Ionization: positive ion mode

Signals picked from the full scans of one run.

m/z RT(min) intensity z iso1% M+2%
159.967 6.61 1.1e1 - - -
117.934 6.61 8.7e0 - - -
171.992 6.63 1.5e1 - - -
550.320 6.64 1.1e1 - - -
115.968 6.65 1.8e1 - - -
301.251 6.65 9.1e0 - - -
236.940 6.66 1.3e1 - - -
156.970 6.67 1.1e1 - - -
141.963 6.68 4.3e1 - - -
115.965 6.69 1.4e1 - - -
112.960 6.69 1.3e1 - - -
112.955 6.71 1.3e1 - - -
110.019 6.72 1.9e1 - - -
187.959 6.74 1.0e1 - - -
159.125 6.74 8.1e0 - - -
114.968 6.76 1.1e1 - - -
821.263 6.76 1.0e1 - - -
145.932 6.77 1.2e1 - - -
241.880 6.79 1.0e1 - - -
258.890 6.80 9.5e0 - - -
111.521 6.81 1.3e1 - - -
154.989 6.82 1.8e1 - - -
156.973 6.84 1.7e1 - - -
171.996 6.84 1.5e1 - - -
115.966 6.86 2.8e1 - - -
112.016 6.87 3.2e1 - - -
143.958 6.88 1.2e1 - - -
111.983 6.93 3.0e1 - - -
599.308 6.96 3.1e1 1 47 -
241.883 6.96 1.3e1 - - -
141.961 6.97 3.9e1 - - -
169.982 7.00 2.0e1 - - -
156.972 7.00 1.3e1 - - -
117.961 7.00 1.1e1 - - -
171.996 7.01 1.8e1 - - -
100.509 7.03 2.0e1 - - -
159.965 7.03 1.7e1 - - -
117.933 7.03 8.9e0 - - -
111.987 7.04 1.9e1 - - -
143.961 7.06 1.2e1 - - -
330.073 7.07 1.7e1 - - -
529.149 7.09 1.4e1 - - -
241.891 7.09 1.3e1 - - -
154.993 7.10 1.7e1 - - -
385.151 7.12 3.7e1 - - -
528.162 7.12 3.5e1 - - -
114.974 7.12 1.2e1 - - -
149.134 7.13 2.9e1 - - -
679.441 7.13 1.8e1 - - -
133.103 7.13 9.1e0 - - -
135.118 7.14 1.1e1 - - -
294.222 7.15 3.7e1 - - -
374.288 7.15 2.7e1 - - -
177.133 7.15 1.4e1 - - -
159.117 7.15 1.3e1 - - -
715.361 7.15 1.1e1 - - -
294.215 7.15 3.2e1 - - -
365.140 7.15 3.2e1 - - -
167.147 7.15 1.0e1 - - -
385.159 7.16 3.3e1 - - -
177.129 7.16 2.3e1 - - -
110.018 7.16 2.0e1 - - -
143.965 7.16 1.0e1 - - -
107.090 7.16 8.1e0 - - -
266.066 7.17 3.6e1 - - -
497.142 7.18 2.2e1 - - -
145.935 7.18 1.4e1 - - -
258.889 7.18 8.1e0 - - -
353.217 7.19 1.2e1 - - -
715.387 7.19 8.1e0 - - -
360.288 7.20 2.8e1 - - -
257.193 7.20 1.6e1 - - -
661.286 7.22 1.1e1 - - -
169.977 7.23 1.5e1 - - -
184.985 7.23 1.4e1 - - -
182.987 7.23 1.3e1 - - -
141.960 7.24 4.1e1 - - -
111.521 7.24 1.4e1 - - -
112.519 7.25 9.1e0 - - -
112.960 7.26 1.5e1 - - -
241.891 7.27 1.2e1 - - -
241.896 7.30 1.1e1 - - -
169.981 7.31 2.1e1 - - -
156.968 7.31 1.1e1 - - -
659.142 7.32 9.1e0 - - -
111.985 7.34 2.6e1 - - -
171.992 7.35 1.5e1 - - -
143.960 7.36 1.5e1 - - -
114.969 7.36 1.2e1 - - -
112.957 7.36 1.1e1 - - -
110.017 7.37 2.1e1 - - -
154.994 7.37 2.2e1 - - -
171.995 7.37 1.5e1 - - -
184.985 7.38 1.3e1 - - -
115.968 7.42 1.5e1 - - -
186.150 7.46 8.1e0 - - -
111.984 7.47 2.3e1 - - -
114.972 7.48 9.1e0 - - -
165.131 7.49 1.8e1 - - -
323.086 7.50 1.3e1 - - -
182.992 7.51 1.7e1 - - -
241.893 7.51 1.4e1 - - -
159.966 7.51 1.3e1 - - -
367.157 7.53 1.8e1 - - -
147.116 7.53 1.5e1 - - -
362.294 7.55 2.1e1 - - -
145.934 7.55 1.6e1 - - -
158.008 7.55 8.1e0 - - -
149.134 7.56 4.2e1 - - -
612.313 7.56 2.4e1 - - -
177.129 7.56 1.7e1 - - -
278.224 7.57 2.3e1 - - -
154.986 7.57 2.0e1 - - -
159.971 7.57 1.3e1 - - -
366.149 7.58 4.4e1 - - -
111.521 7.58 1.0e1 - - -
241.886 7.59 1.3e1 - - -
376.311 7.59 1.9e1 - - -
683.467 7.59 9.1e0 - - -
258.887 7.60 9.3e0 - - -
177.132 7.61 2.0e1 - - -
257.225 7.61 8.1e0 - - -
169.980 7.62 2.0e1 - - -
385.172 7.63 4.8e1 1 28 72
715.421 7.63 4.7e1 - - -
100.509 7.64 1.0e1 - - -
135.124 7.64 2.1e1 - - -
159.120 7.64 1.9e1 - - -
186.963 7.65 4.0e1 - - -
367.162 7.65 2.0e1 - - -
213.148 7.65 1.7e1 - - -
121.104 7.65 1.2e1 - - -
620.300 7.65 1.1e1 - - -
197.159 7.66 4.1e1 - - -
133.100 7.66 1.4e1 - - -
137.135 7.66 1.2e1 - - -
237.148 7.67 1.6e1 - - -
145.934 7.67 1.1e1 - - -
126.961 7.68 9.4e0 - - -
182.981 7.69 1.6e1 - - -
241.884 7.70 1.3e1 - - -
171.994 7.71 1.4e1 - - -
159.971 7.71 1.3e1 - - -
112.517 7.71 1.0e1 - - -
258.896 7.71 9.1e0 - - -
135.115 7.72 1.4e1 - - -
197.156 7.73 3.9e1 - - -
482.236 7.73 3.2e1 - - -
100.507 7.73 2.0e1 - - -
117.959 7.74 1.2e1 - - -
184.988 7.74 1.0e1 - - -
111.986 7.75 2.3e1 - - -
115.968 7.75 2.0e1 - - -
112.957 7.75 1.1e1 - - -
141.964 7.77 4.6e1 - - -
303.889 7.77 8.4e0 - - -
115.963 7.80 1.8e1 - - -
141.959 7.82 3.3e1 - - -
139.989 7.83 1.7e1 - - -
154.994 7.85 2.2e1 - - -
171.996 7.85 2.1e1 - - -
141.964 7.86 4.6e1 - - -
257.230 7.87 2.5e1 - - -
112.954 7.87 1.1e1 - - -
607.316 7.88 4.5e1 - - -
531.311 7.88 3.1e1 - - -
302.261 7.88 1.4e1 - - -
639.255 7.89 4.1e1 - - -
531.301 7.89 3.6e1 - - -
513.297 7.89 1.5e1 - - -
139.025 7.89 9.1e0 - - -
639.242 7.91 3.4e1 - - -
113.013 7.91 1.4e1 - - -
605.303 7.91 1.3e1 - - -
145.936 7.91 1.1e1 - - -
236.941 7.91 1.0e1 - - -
637.239 7.91 9.1e0 - - -
602.358 7.91 9.1e0 - - -
100.507 7.92 1.6e1 - - -
111.985 7.93 2.6e1 - - -
199.994 7.93 8.1e0 - - -
156.970 7.96 1.5e1 - - -
680.275 7.96 1.4e1 - - -
171.992 7.97 1.7e1 - - -
505.285 7.98 1.4e1 - - -
257.233 7.99 2.7e1 - - -
139.989 7.99 1.7e1 - - -
301.256 8.00 4.5e1 - - -
171.997 8.00 1.3e1 - - -
114.972 8.01 1.2e1 - - -
679.289 8.02 1.4e1 - - -
184.990 8.02 1.3e1 - - -
531.305 8.02 3.4e1 - - -
182.985 8.02 1.3e1 - - -
513.288 8.03 1.1e1 - - -
485.291 8.04 1.2e1 - - -
113.019 8.04 9.1e0 - - -
550.304 8.05 2.6e1 - - -
114.967 8.05 1.3e1 - - -
565.312 8.06 1.2e1 - - -
